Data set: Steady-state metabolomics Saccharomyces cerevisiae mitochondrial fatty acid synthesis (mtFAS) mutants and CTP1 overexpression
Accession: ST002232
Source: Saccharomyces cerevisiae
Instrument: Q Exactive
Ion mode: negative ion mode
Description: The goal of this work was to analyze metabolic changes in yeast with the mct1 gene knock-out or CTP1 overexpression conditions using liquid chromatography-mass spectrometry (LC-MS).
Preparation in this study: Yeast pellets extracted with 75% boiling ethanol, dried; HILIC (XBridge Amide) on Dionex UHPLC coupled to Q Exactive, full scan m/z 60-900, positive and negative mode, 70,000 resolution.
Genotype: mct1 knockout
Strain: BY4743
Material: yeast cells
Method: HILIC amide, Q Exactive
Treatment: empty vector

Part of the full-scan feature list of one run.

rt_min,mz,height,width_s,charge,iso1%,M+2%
9.62,175.061,6.7e6,2,-,-,-
9.62,136.892,4.5e6,2,-,-,-
9.62,115.921,2.9e6,1,-,-,-
9.62,147.030,2.8e6,3,-,-,-
9.63,89.025,1.8e7,3,-,-,-
9.63,71.014,1.5e7,3,-,-,-
9.63,106.041,1.2e7,1,-,-,-
9.63,109.041,3.4e6,1,-,-,-
9.63,116.036,3.1e6,1,-,-,-
9.63,83.025,2.6e6,1,-,-,-
9.63,134.036,2.5e6,1,-,-,-
9.64,130.041,3.2e6,1,-,-,-
9.64,71.014,9.0e6,3,-,-,-
9.65,89.025,1.7e7,7,-,-,-
9.65,73.029,1.5e7,1,1,4,-
9.65,71.014,1.4e7,1,-,-,-
9.65,87.009,9.1e6,6,-,-,-
9.65,116.036,3.6e6,1,-,-,-
9.65,88.043,3.6e6,1,-,-,-
9.65,114.056,3.5e6,1,-,-,-
9.65,116.072,3.4e6,1,-,-,-
9.65,109.041,3.2e6,1,-,-,-
9.65,89.044,2.6e6,1,-,-,-
9.66,106.041,8.5e6,1,-,-,-
9.66,130.088,5.6e6,2,-,-,-
9.66,83.025,3.0e6,1,-,-,-
9.66,334.070,8.9e6,2,1,14,33
9.66,387.141,3.0e6,2,-,-,-
9.66,486.209,2.8e6,2,1,18,-
9.66,581.166,2.6e6,2,-,-,-
9.66,311.038,2.5e6,2,-,-,-
9.68,90.010,2.8e6,2,-,-,-
9.68,134.036,2.7e6,2,-,-,-
9.69,581.166,3.3e6,2,1,28,-
9.69,311.038,2.9e6,2,-,-,-
9.69,334.070,1.2e7,2,1,15,33
9.69,282.065,7.3e6,1,1,11,-
9.69,130.088,6.4e6,1,-,-,-
9.69,116.929,4.8e6,1,-,-,-
9.69,130.041,3.2e6,2,-,-,-
9.69,116.072,3.2e6,2,-,-,-
9.69,486.209,2.7e6,2,-,-,-
9.69,120.057,2.6e6,2,-,-,-
9.70,361.089,6.4e6,2,1,14,-
9.70,89.025,8.1e6,1,-,-,-
9.71,131.035,5.8e6,13,-,-,-
9.72,71.014,1.3e7,4,-,-,-
9.72,91.030,5.3e6,2,-,-,-
9.72,90.010,3.6e6,3,-,-,-
9.72,92.026,2.7e6,2,-,-,-
9.72,116.026,2.4e6,3,-,-,-
9.72,101.025,1.4e7,3,-,-,-
9.72,73.029,1.2e7,1,1,3,-
9.72,87.009,7.3e6,3,-,-,-
9.72,134.895,7.2e6,1,-,-,-
9.72,147.030,5.1e6,2,1,5,24
9.72,116.036,4.4e6,1,1,5,-
9.72,89.044,3.5e6,2,-,-,-
9.72,85.004,3.2e6,6,-,-,-
9.73,109.041,7.0e6,2,-,-,-
9.73,83.025,6.9e6,2,-,-,-
9.73,98.025,5.2e6,1,-,-,-
9.73,122.036,4.7e6,1,-,-,-
9.73,134.036,4.1e6,1,-,-,-
9.73,75.009,3.0e6,3,-,-,-
9.73,107.025,3.0e6,2,-,-,-
9.73,137.036,3.0e6,1,-,-,-
9.73,111.020,2.9e6,1,-,-,-
9.73,125.036,2.8e6,1,-,-,-
9.73,121.041,2.8e6,1,-,-,-
9.73,95.025,2.7e6,1,-,-,-
9.73,101.000,2.6e6,1,-,-,-
9.73,120.021,2.4e6,2,-,-,-
9.73,99.020,2.4e6,1,-,-,-
9.73,361.089,1.3e7,1,1,13,-
9.73,398.018,5.9e6,2,1,22,-
9.73,188.057,5.6e6,2,-,-,-
9.73,175.062,5.3e6,2,-,-,-
9.73,176.057,2.6e6,4,-,-,-
9.74,334.070,1.4e7,2,-,-,-
9.75,83.025,5.1e6,1,-,-,-
9.76,298.093,2.0e7,4,-,-,-
9.76,134.061,4.5e6,2,1,10,-
9.77,109.041,8.2e6,1,-,-,-
9.77,91.030,5.6e6,1,-,-,-
9.77,132.057,4.9e6,3,-,-,-
9.77,130.041,4.3e6,3,-,-,-
9.77,148.052,3.6e6,1,-,-,-
9.77,116.036,3.5e6,1,-,-,-
9.77,118.041,3.4e6,1,-,-,-
9.77,145.052,3.4e6,1,-,-,-
9.77,120.057,3.2e6,3,-,-,-
9.77,107.037,3.2e6,1,-,-,-
9.77,136.052,3.0e6,1,-,-,-
9.77,124.052,2.9e6,1,-,-,-
9.77,157.052,2.6e6,3,-,-,-
9.77,105.046,2.6e6,1,-,-,-
9.77,92.026,2.6e6,1,-,-,-
9.77,171.068,2.5e6,3,-,-,-
9.78,282.065,7.6e6,3,-,-,-
9.78,344.099,6.1e6,6,1,14,-
9.78,486.209,3.2e6,4,1,22,-
9.78,87.009,3.8e6,2,-,-,-
9.78,387.141,6.3e6,3,1,19,-
9.78,597.194,5.4e6,3,1,29,-
9.78,581.166,3.1e6,3,1,29,-
9.78,299.096,2.9e6,6,-,-,-
9.79,85.030,2.9e6,2,-,-,-
9.79,89.025,1.4e7,1,-,-,-
9.79,87.009,7.2e6,2,-,-,-
9.79,116.036,3.5e6,1,-,-,-
9.80,106.041,1.8e7,1,-,-,-
9.80,83.025,3.9e6,1,-,-,-
9.80,109.041,3.8e6,1,-,-,-
9.80,91.030,3.3e6,1,-,-,-
9.80,90.010,2.8e6,1,-,-,-
9.80,130.041,2.7e6,1,-,-,-
9.80,132.057,2.5e6,1,-,-,-
9.80,116.929,1.5e7,1,-,-,-
9.80,130.088,1.0e7,2,1,9,-
9.80,175.061,9.3e6,1,-,-,-
9.80,116.072,6.8e6,1,1,3,-
9.80,280.104,6.8e6,4,1,12,-
9.80,311.038,5.8e6,5,-,-,-
9.80,160.062,4.9e6,2,1,7,11
9.80,114.056,4.2e6,2,-,-,-
9.80,188.057,3.9e6,1,-,-,-
9.80,218.013,3.4e6,2,-,-,-
9.80,158.046,3.4e6,1,-,-,-
9.80,292.140,3.1e6,2,-,-,-
9.80,278.124,3.0e6,2,-,-,-
9.80,115.921,2.7e6,1,-,-,-
9.80,176.057,2.7e6,4,-,-,-
9.80,202.109,2.4e6,2,-,-,-
9.82,147.030,1.5e7,1,-,-,-
9.82,129.020,1.1e7,2,1,6,-
9.82,73.029,9.5e6,2,-,-,-
9.82,74.025,4.9e6,1,-,-,-
9.82,111.020,4.6e6,1,-,-,-
9.82,115.921,3.2e6,1,-,-,-
9.82,98.025,2.5e6,3,-,-,-
9.82,72.009,2.5e6,1,-,-,-
9.82,87.009,2.4e6,1,-,-,-
9.84,106.041,1.5e7,1,-,-,-
9.84,89.025,1.5e7,7,-,-,-
9.84,113.025,1.3e7,8,-,-,-
9.84,187.109,1.3e7,1,-,-,-
9.84,298.093,1.0e7,1,-,-,-
9.84,117.020,9.3e6,2,-,-,-
9.84,109.041,3.5e6,1,-,-,-
9.84,116.036,2.7e6,1,-,-,-
9.84,83.025,2.7e6,1,-,-,-
9.84,91.030,2.4e6,1,-,-,-
9.86,398.018,1.4e7,2,1,23,-
9.86,187.109,1.4e7,1,-,-,-
9.86,134.895,1.4e7,2,-,-,-
9.86,116.929,1.1e7,1,-,-,-
9.86,129.020,8.9e6,2,1,5,-
9.86,130.088,8.8e6,1,1,6,-
9.86,175.061,5.6e6,2,-,-,-
9.86,147.030,5.6e6,2,-,-,-
9.86,116.072,5.5e6,1,-,-,-
9.86,282.065,3.9e6,2,-,-,-
9.86,311.038,3.3e6,2,-,-,-
9.86,115.921,3.2e6,1,-,-,-
9.86,160.062,3.1e6,2,-,-,-
9.86,134.061,2.5e6,2,-,-,-
9.86,158.046,2.4e6,2,-,-,-
9.86,106.041,1.6e7,1,-,-,-
9.86,83.025,4.9e6,1,-,-,-
9.86,90.010,3.8e6,1,-,-,-
9.86,109.041,3.6e6,1,-,-,-
9.86,93.010,3.5e6,8,-,-,-
9.86,122.036,3.3e6,1,-,-,-
9.86,91.030,3.1e6,1,-,-,-
9.86,134.036,2.7e6,1,-,-,-
9.86,120.021,2.5e6,1,-,-,-
9.88,117.020,8.6e6,1,-,-,-
9.88,147.030,7.4e6,1,-,-,-
9.88,74.025,5.8e6,1,-,-,-
9.88,72.009,2.9e6,1,-,-,-
9.88,85.004,2.8e6,5,-,-,-
9.88,115.921,2.5e6,2,-,-,-
9.88,106.041,1.9e7,1,-,-,-
9.88,83.025,4.1e6,1,-,-,-
9.88,109.041,3.7e6,1,-,-,-
9.88,91.030,3.1e6,1,-,-,-
9.88,90.010,3.0e6,1,-,-,-
9.88,130.041,2.6e6,2,-,-,-
9.88,132.057,2.4e6,1,-,-,-
9.88,122.036,2.4e6,1,-,-,-
9.89,116.929,6.4e6,2,-,-,-
9.89,130.088,5.1e6,3,-,-,-
9.89,116.072,3.2e6,2,-,-,-
9.89,417.152,1.5e7,1,1,16,-
9.89,298.093,1.1e7,2,1,15,-
9.89,187.109,9.6e6,2,-,-,-
9.89,190.072,3.2e6,2,1,10,-
9.90,117.020,1.1e7,1,-,-,-
9.90,147.030,7.1e6,1,-,-,-
9.90,280.104,6.2e6,2,-,-,-
9.90,106.041,1.7e7,1,1,5,-
9.90,74.025,1.2e7,1,-,-,-
9.90,101.025,1.1e7,2,-,-,-
9.90,72.009,6.4e6,1,-,-,-
9.91,85.030,5.6e6,4,-,-,-
9.91,83.025,4.7e6,1,-,-,-
9.91,109.041,4.7e6,1,-,-,-
9.91,119.035,3.7e6,11,-,-,-
9.91,91.030,3.0e6,1,-,-,-
9.91,122.036,2.9e6,1,-,-,-
9.91,134.036,2.7e6,1,-,-,-
9.91,90.010,2.8e6,2,-,-,-
9.91,98.025,2.7e6,2,-,-,-
9.93,106.041,4.5e6,1,-,-,-
9.94,178.051,1.6e7,1,-,-,-
9.94,280.104,1.5e7,1,-,-,-
9.94,134.895,1.1e7,2,-,-,-
9.94,116.929,1.1e7,1,-,-,-
9.94,130.088,1.0e7,1,1,6,-
9.94,190.072,9.0e6,1,-,-,-
9.94,129.020,7.7e6,1,1,6,-
9.94,116.072,6.9e6,1,1,7,-
9.94,187.109,6.4e6,2,-,-,-
9.94,175.061,5.1e6,1,-,-,-
9.94,147.030,5.0e6,1,-,-,-
9.94,115.921,4.8e6,1,-,-,-
9.94,293.029,4.0e6,1,-,-,-
9.94,136.892,3.9e6,2,-,-,-
9.94,278.981,2.9e6,2,-,-,-
9.94,278.124,2.6e6,2,-,-,-
9.94,114.056,2.5e6,1,-,-,-
9.94,202.109,2.4e6,2,-,-,-
9.94,88.041,2.7e6,2,-,-,-
9.96,89.025,1.2e7,6,-,-,-
9.96,147.030,4.3e6,1,1,6,3
9.96,115.921,2.5e6,1,-,-,-
9.96,72.009,9.5e6,1,-,-,-
9.96,117.020,6.7e6,1,-,-,-
9.96,85.030,5.4e6,6,-,-,-
9.96,109.041,2.4e6,2,-,-,-
9.97,106.041,7.0e6,1,-,-,-
9.97,90.010,3.8e6,1,-,-,-
9.97,130.041,3.7e6,1,-,-,-
9.97,134.036,2.5e6,1,-,-,-
9.97,132.057,2.5e6,1,-,-,-
9.97,195.051,1.5e7,1,1,7,-
9.97,417.152,1.2e7,1,1,19,-
9.97,178.051,1.1e7,1,-,-,-
9.97,334.070,7.5e6,1,-,-,-
9.97,130.088,7.2e6,1,-,-,-
9.97,190.072,7.2e6,1,-,-,-
9.97,116.929,6.6e6,1,-,-,-
9.97,293.029,6.0e6,1,1,6,39
9.97,116.072,4.8e6,1,-,-,-
9.97,412.087,4.5e6,1,-,-,-
9.97,259.091,3.7e6,1,1,9,-
9.97,187.109,3.5e6,1,-,-,-
9.97,115.921,3.0e6,1,-,-,-
9.97,298.093,3.0e6,2,1,15,-
9.97,336.067,2.4e6,3,-,-,-
9.99,88.041,1.6e7,1,-,-,-
9.99,72.009,1.2e7,1,-,-,-
9.99,118.054,1.1e7,1,-,-,-
9.99,117.020,7.1e6,1,-,-,-
9.99,147.030,5.3e6,2,-,-,-
10.00,109.041,6.7e6,1,-,-,-
10.00,83.025,5.4e6,1,-,-,-
10.00,132.057,5.3e6,1,-,-,-
10.00,130.041,4.7e6,1,-,-,-
10.00,107.037,3.9e6,1,-,-,-
10.00,134.036,3.8e6,1,-,-,-
10.00,145.052,3.4e6,1,-,-,-
10.00,148.052,3.3e6,1,-,-,-
10.00,122.036,3.0e6,1,-,-,-
10.00,157.052,2.9e6,1,-,-,-
10.00,171.068,2.8e6,1,-,-,-
10.00,90.010,2.7e6,1,-,-,-
10.00,124.052,2.5e6,1,-,-,-
10.00,136.052,2.5e6,1,-,-,-
10.00,92.026,2.5e6,1,-,-,-
10.00,190.072,9.5e6,2,-,-,-
10.00,115.921,3.1e6,2,-,-,-
10.01,280.104,1.6e7,1,-,-,-
10.01,417.152,7.3e6,2,1,18,-
10.01,293.029,5.9e6,2,-,-,-
10.01,334.070,5.8e6,2,-,-,-
10.01,412.087,5.3e6,2,-,-,-
10.02,106.041,9.0e6,1,-,-,-
10.02,130.041,4.1e6,1,-,-,-
10.02,90.010,3.5e6,1,-,-,-
10.02,132.057,2.9e6,1,-,-,-
10.02,120.057,2.9e6,2,-,-,-
10.02,157.052,2.4e6,1,-,-,-
10.02,171.068,2.4e6,1,-,-,-
10.03,74.025,4.4e6,1,-,-,-
10.04,72.009,1.5e7,1,-,-,-
10.04,195.051,1.4e7,2,-,-,-
10.04,88.041,1.2e7,1,1,4,-
10.04,89.025,9.8e6,2,-,-,-
10.04,117.020,8.4e6,1,1,4,9
10.04,106.041,7.8e6,1,-,-,-
10.04,147.030,7.4e6,1,1,5,-
10.04,116.929,7.0e6,1,-,-,-
10.04,130.088,6.6e6,1,1,6,-
10.04,134.895,6.6e6,2,-,-,-
10.04,115.921,6.5e6,1,-,-,-
10.04,116.072,5.8e6,1,-,-,-
10.04,175.061,4.0e6,1,-,-,-
10.04,111.020,3.3e6,1,-,-,-
10.04,100.934,3.2e6,2,-,-,-
10.04,109.041,3.0e6,1,-,-,-
10.04,174.041,2.9e6,2,-,-,-
10.04,83.025,2.8e6,1,-,-,-
10.04,178.051,2.6e6,1,-,-,-
10.05,74.025,1.9e7,1,-,-,-
10.07,106.041,1.9e7,2,1,5,2
10.07,190.072,1.4e7,2,-,-,-
10.07,72.009,1.3e7,1,-,-,-
10.07,101.025,1.2e7,2,1,4,-
10.07,89.025,9.8e6,3,-,-,-
10.07,71.014,9.0e6,5,-,-,-
10.07,88.041,7.6e6,1,-,-,-
10.07,117.020,7.3e6,1,-,-,-
10.07,130.088,5.7e6,2,-,-,-
10.07,87.009,5.6e6,3,1,4,-
10.07,147.030,5.3e6,1,-,-,-
10.07,85.030,5.1e6,6,-,-,-
10.07,116.929,5.0e6,1,-,-,-
10.07,109.041,4.7e6,1,-,-,-
10.07,116.072,4.4e6,1,-,-,-
10.07,83.025,4.1e6,1,-,-,-
10.07,115.921,4.1e6,1,-,-,-
10.07,73.029,3.9e6,1,-,-,-
10.07,91.030,3.4e6,2,-,-,-
10.07,175.062,3.1e6,1,-,-,-
10.07,98.025,2.6e6,1,-,-,-
10.07,111.020,2.5e6,1,-,-,-
10.08,132.057,2.7e6,4,-,-,-
10.08,259.091,3.0e6,3,-,-,-
10.09,106.041,1.2e7,1,-,-,-
10.09,83.025,5.8e6,1,-,-,-
10.09,109.041,4.7e6,1,-,-,-
10.09,122.036,3.6e6,1,-,-,-
10.09,90.010,3.6e6,1,-,-,-
10.09,134.036,3.3e6,1,-,-,-
10.09,120.021,2.8e6,1,-,-,-
10.09,98.025,2.4e6,1,-,-,-
10.09,124.016,2.4e6,1,-,-,-
10.12,130.041,3.3e6,1,-,-,-
10.12,90.010,3.1e6,1,-,-,-
10.13,190.072,1.8e7,2,-,-,-
10.13,195.051,1.5e7,1,1,7,2
10.13,134.895,1.1e7,1,-,-,-
10.13,130.088,9.6e6,2,1,7,-
10.13,116.929,9.5e6,1,-,-,-
10.13,116.072,7.2e6,1,1,5,-
10.13,261.073,5.7e6,1,1,15,-
10.13,115.921,5.1e6,1,-,-,-
10.13,175.062,4.1e6,1,-,-,-
10.13,380.029,4.0e6,1,1,19,-
10.13,136.892,3.4e6,2,-,-,-
10.13,232.083,3.2e6,2,-,-,-
10.13,292.140,3.2e6,1,-,-,-
10.13,194.906,3.1e6,1,-,-,-
10.13,300.018,3.1e6,2,-,-,-
10.13,275.088,3.0e6,1,1,12,-
10.13,278.124,2.9e6,1,-,-,-
10.13,404.105,2.6e6,2,-,-,-
10.13,361.089,2.5e6,1,-,-,-
10.14,106.041,1.3e7,1,1,6,-
10.14,83.025,2.9e6,1,-,-,-
10.14,109.041,2.7e6,1,-,-,-
10.15,287.054,4.9e6,3,-,-,-
10.15,293.029,3.7e6,3,1,8,38
10.15,259.091,2.8e6,3,1,11,-
10.15,412.087,2.4e6,3,1,16,-
10.16,90.010,2.6e6,1,-,-,-
10.16,74.025,1.3e7,1,-,-,-
10.16,106.041,7.6e6,1,-,-,-
10.18,74.025,1.9e7,1,1,2,-
10.18,134.895,1.5e7,1,-,-,-
10.18,116.929,1.1e7,1,-,-,-
10.18,72.009,9.9e6,3,-,-,-
10.18,115.921,8.8e6,1,-,-,-
10.18,117.020,7.5e6,2,1,5,3
10.18,175.061,6.3e6,1,-,-,-
10.18,147.030,5.3e6,1,1,6,10
10.18,261.073,4.5e6,1,-,-,-
10.18,136.892,4.4e6,1,-,-,-
10.18,100.934,4.3e6,1,-,-,-
10.18,129.020,4.2e6,11,-,-,-
10.18,88.041,4.2e6,3,-,-,-
10.18,155.976,3.9e6,1,-,-,-
10.18,125.001,3.8e6,1,-,-,-
10.18,111.020,3.6e6,1,-,-,-
10.18,194.906,3.3e6,1,-,-,-
10.18,278.124,2.9e6,1,-,-,-
10.18,292.140,2.7e6,1,1,15,-
10.18,188.093,2.4e6,1,-,-,-
